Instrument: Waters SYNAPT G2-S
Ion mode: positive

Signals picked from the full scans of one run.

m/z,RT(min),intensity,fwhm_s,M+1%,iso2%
311.160,5.23,1.0e3,5,-,-
204.134,5.23,7.6e2,8,-,-
705.379,5.24,9.1e2,6,-,-
355.263,5.24,5.9e2,6,-,-
431.094,5.24,5.3e2,7,-,-
148.004,5.24,4.7e2,3,-,-
211.068,5.26,2.0e3,5,-,-
316.982,5.26,1.9e3,4,-,-
249.025,5.26,1.1e3,4,-,-
190.024,5.26,8.6e2,4,-,-
218.088,5.26,8.2e2,5,-,-
241.118,5.26,7.9e2,4,-,-
325.052,5.26,5.8e2,5,-,-
136.940,5.26,5.4e2,5,-,-
261.082,5.28,1.7e3,3,-,-
349.966,5.28,1.4e3,4,-,-
262.981,5.28,1.3e3,7,-,-
361.049,5.28,1.2e3,4,-,-
513.971,5.28,9.9e2,3,-,-
162.013,5.28,9.2e2,4,-,-
644.992,5.28,9.1e2,3,-,-
300.946,5.28,8.4e2,4,-,-
239.100,5.28,7.8e2,4,-,-
546.954,5.28,6.0e2,4,-,-
165.054,5.28,5.3e2,3,-,-
344.984,5.30,2.6e3,8,-,-
120.966,5.30,2.4e3,7,-,-
595.972,5.30,2.3e3,13,20,-
366.974,5.30,1.2e3,10,-,-
759.978,5.30,1.2e3,13,-,-
508.989,5.30,1.0e3,10,23,-
837.001,5.30,9.2e2,6,-,-
818.970,5.30,8.6e2,13,-,-
745.004,5.30,8.0e2,5,-,-
736.967,5.30,6.2e2,11,-,-
767.960,5.30,5.9e2,7,-,-
748.989,5.30,5.8e2,11,-,-
654.963,5.30,5.7e2,12,-,-
725.066,5.30,5.3e2,15,-,-
677.974,5.31,1.4e3,12,33,17
754.994,5.31,8.3e2,6,-,-
590.993,5.31,7.7e2,7,-,-
672.999,5.31,6.9e2,12,-,-
490.961,5.31,5.0e2,11,-,-
226.044,5.33,1.6e3,6,-,-
800.979,5.33,1.2e3,8,-,-
731.993,5.33,9.1e2,10,-,-
593.331,5.33,7.1e2,9,38,-
494.035,5.33,6.7e2,7,-,-
554.970,5.33,5.6e2,10,-,-
649.991,5.33,5.1e2,10,-,-
353.005,5.33,5.0e2,9,-,-
718.977,5.35,1.3e3,7,-,-
761.514,5.35,1.1e3,9,-,-
772.993,5.35,7.4e2,4,49,-
690.992,5.35,6.3e2,12,51,-
672.991,5.35,5.4e2,9,-,-
810.500,5.35,5.3e2,7,-,-
449.979,5.35,4.9e2,12,-,-
773.000,5.36,7.2e2,9,51,-
846.017,5.36,7.0e2,14,40,-
830.987,5.36,6.0e2,10,78,-
596.475,5.36,5.8e2,7,81,-
778.991,5.36,4.9e2,14,-,-
636.974,5.38,1.5e3,9,19,-
720.013,5.38,1.4e3,7,-,-
836.544,5.38,1.1e3,5,-,-
664.996,5.38,7.1e2,10,-,-
256.053,5.38,6.8e2,5,-,-
801.485,5.38,5.3e2,8,-,-
324.041,5.41,1.8e3,4,-,-
835.011,5.41,1.5e3,10,87,-
570.047,5.41,1.5e3,5,-,-
829.004,5.41,1.1e3,11,-,-
652.054,5.41,8.8e2,6,-,-
813.997,5.41,7.8e2,10,-,-
734.053,5.41,7.2e2,5,-,-
256.067,5.41,7.0e2,6,-,-
500.991,5.41,5.7e2,8,-,-
822.480,5.41,5.1e2,11,-,-
793.512,5.43,2.2e3,5,18,-
126.022,5.43,2.1e3,6,-,-
160.034,5.43,1.7e3,5,-,-
752.509,5.43,1.5e3,4,-,-
841.982,5.43,1.4e3,12,52,-
349.965,5.43,9.1e2,7,-,-
685.962,5.43,8.7e2,6,-,-
628.470,5.43,7.8e2,6,-,-
751.475,5.43,6.9e2,5,-,-
794.019,5.43,6.1e2,8,64,-
309.056,5.44,1.5e3,3,-,-
203.053,5.44,1.4e3,7,-,-
767.968,5.44,7.4e2,7,-,-
603.959,5.44,6.5e2,7,-,-
620.970,5.46,2.4e3,15,-,-
538.967,5.46,2.0e3,5,19,-
185.030,5.46,1.7e3,6,-,-
263.073,5.46,1.5e3,7,-,-
643.065,5.46,1.4e3,4,-,-
397.056,5.46,1.1e3,15,-,-
456.965,5.46,1.1e3,13,-,-
374.963,5.46,9.8e2,4,-,-
561.061,5.46,8.4e2,13,-,-
532.174,5.46,8.2e2,7,-,-
349.035,5.46,7.4e2,9,-,-
202.056,5.46,7.3e2,6,-,-
472.150,5.46,7.2e2,5,-,-
315.054,5.46,7.0e2,8,-,-
491.054,5.46,6.4e2,4,-,-
276.094,5.46,6.4e2,7,-,-
271.060,5.48,2.1e3,5,19,-
359.029,5.48,1.8e3,4,-,-
177.013,5.48,1.1e3,3,-,-
226.143,5.48,8.8e2,4,-,-
370.051,5.48,7.1e2,5,-,-
201.025,5.48,5.7e2,4,-,-
300.945,5.48,5.7e2,5,-,-
248.149,5.50,2.4e3,5,-,-
242.051,5.50,1.9e3,10,-,-
489.146,5.50,1.1e3,5,-,-
317.108,5.50,9.1e2,6,-,-
379.121,5.50,7.5e2,5,-,-
144.928,5.50,7.1e2,5,-,-
211.057,5.50,6.1e2,5,-,-
295.126,5.50,5.8e2,4,-,-
150.055,5.50,5.7e2,4,-,-
136.940,5.50,5.4e2,5,-,-
205.056,5.50,5.0e2,8,-,-
262.983,5.50,5.0e2,13,-,-
467.163,5.51,2.4e3,5,-,-
239.139,5.51,1.1e3,4,-,-
248.098,5.51,1.0e3,7,-,-
481.152,5.51,9.6e2,5,-,-
134.097,5.51,8.4e2,4,-,-
277.998,5.51,6.5e2,6,-,-
299.071,5.51,6.0e2,6,-,-
515.532,5.51,4.9e2,9,-,-
197.127,5.51,4.9e2,4,-,-
219.035,5.53,2.0e3,10,-,-
141.066,5.53,1.9e3,6,-,-
174.014,5.53,1.1e3,7,-,-
158.019,5.53,9.6e2,8,-,-
263.137,5.53,9.5e2,9,-,-
218.051,5.53,8.0e2,14,-,-
433.143,5.53,7.9e2,11,-,-
338.019,5.53,6.7e2,6,-,-
593.326,5.53,5.1e2,19,-,-
192.024,5.55,1.7e3,6,-,-
251.137,5.55,1.5e3,10,16,-
180.991,5.55,1.2e3,8,-,-
309.141,5.55,9.4e2,6,-,-
331.124,5.55,8.2e2,5,-,-
287.160,5.55,7.3e2,5,-,-
162.013,5.55,6.0e2,6,-,-
459.474,5.55,5.4e2,26,-,-
207.998,5.55,5.3e2,5,-,-
174.087,5.56,1.2e3,14,-,-
369.106,5.56,5.7e2,9,-,-
348.038,5.56,5.0e2,17,-,-
325.139,5.58,1.7e3,4,25,-
347.124,5.58,1.0e3,3,-,-
235.009,5.58,9.8e2,5,-,-
233.065,5.58,9.7e2,9,-,-
209.117,5.58,9.6e2,10,-,-
242.090,5.58,9.3e2,6,-,-
267.110,5.58,8.1e2,7,-,-
258.131,5.58,6.5e2,10,-,-
182.058,5.58,5.0e2,8,-,-
219.136,5.58,4.8e2,5,-,-
226.116,5.60,1.9e3,7,-,-
305.304,5.60,7.5e2,9,-,-
331.039,5.60,5.4e2,6,-,-
245.149,5.60,5.3e2,10,-,-
423.198,5.60,5.1e2,7,-,-
779.150,5.62,8.8e2,12,77,54
220.069,5.62,8.4e2,13,-,-
266.175,5.62,8.1e2,7,-,-
303.191,5.62,6.9e2,5,-,-
230.113,5.62,5.7e2,15,-,-
317.120,5.62,5.0e2,9,-,-
333.020,5.62,4.8e2,12,-,-
243.133,5.62,4.7e2,11,-,-
382.050,5.63,1.9e3,16,26,-
158.129,5.63,9.2e2,6,-,-
227.103,5.63,7.5e2,18,-,-
362.369,5.63,6.7e2,26,-,-
114.055,5.63,6.7e2,13,-,-
167.119,5.63,6.6e2,5,-,-
706.129,5.63,6.0e2,6,64,-
139.122,5.63,5.9e2,6,-,-
427.135,5.65,2.5e3,7,17,-
166.086,5.65,1.9e3,8,-,-
176.128,5.65,1.4e3,6,-,-
227.126,5.65,1.0e3,14,-,-
364.100,5.65,8.1e2,5,-,-
255.147,5.65,6.8e2,6,-,-
337.090,5.65,6.4e2,11,-,-
705.128,5.65,6.0e2,11,58,63
431.096,5.68,2.3e3,6,33,-
255.066,5.68,2.1e3,6,-,-
